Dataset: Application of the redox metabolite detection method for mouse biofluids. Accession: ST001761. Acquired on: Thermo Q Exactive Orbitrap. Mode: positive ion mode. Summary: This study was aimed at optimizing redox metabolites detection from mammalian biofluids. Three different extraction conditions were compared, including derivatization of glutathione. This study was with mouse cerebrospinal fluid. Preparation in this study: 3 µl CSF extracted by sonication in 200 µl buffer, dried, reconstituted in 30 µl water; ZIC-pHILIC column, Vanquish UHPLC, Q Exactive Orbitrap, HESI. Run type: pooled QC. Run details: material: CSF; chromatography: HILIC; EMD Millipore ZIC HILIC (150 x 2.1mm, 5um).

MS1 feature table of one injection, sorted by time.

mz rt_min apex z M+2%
954.683 19.70 8.4e4 - -
678.768 19.70 7.3e4 - -
601.846 19.70 7.1e4 - -
877.746 19.70 6.7e4 - -
846.746 19.70 6.3e4 - -
128.961 19.70 6.0e4 - -
800.810 19.70 5.8e4 - -
572.803 19.70 5.7e4 - -
169.949 19.70 5.4e4 - -
393.863 19.70 4.9e4 - -
448.850 19.70 4.8e4 - -
876.275 19.70 4.6e4 - -
921.710 19.70 4.3e4 - -
528.855 19.70 4.2e4 - -
170.950 19.70 4.2e4 - -
834.284 19.70 4.0e4 - -
761.292 19.70 3.8e4 - -
783.774 19.70 3.2e4 - -
868.728 19.70 3.2e4 - -
320.903 19.70 2.9e4 - -
845.775 19.70 2.8e4 - -
937.775 19.70 2.2e4 - -
228.195 19.70 1.9e4 - -
888.740 19.73 6.8e4 - -
773.755 19.73 6.0e4 - -
274.935 19.73 5.2e4 - -
919.737 19.73 4.6e4 - -
752.273 19.73 2.8e4 - -
326.146 19.73 2.4e4 - -
247.226 19.73 2.1e4 - -
753.745 19.75 5.4e4 - -
593.805 19.75 3.3e4 - -
688.302 19.75 2.6e4 - -
553.813 19.78 9.4e4 - -
769.810 19.78 7.4e4 - -
853.792 19.78 6.8e4 - -
727.819 19.78 6.3e4 - -
939.747 19.78 4.9e4 - -
319.903 19.78 3.8e4 - -
948.763 19.78 3.3e4 - -
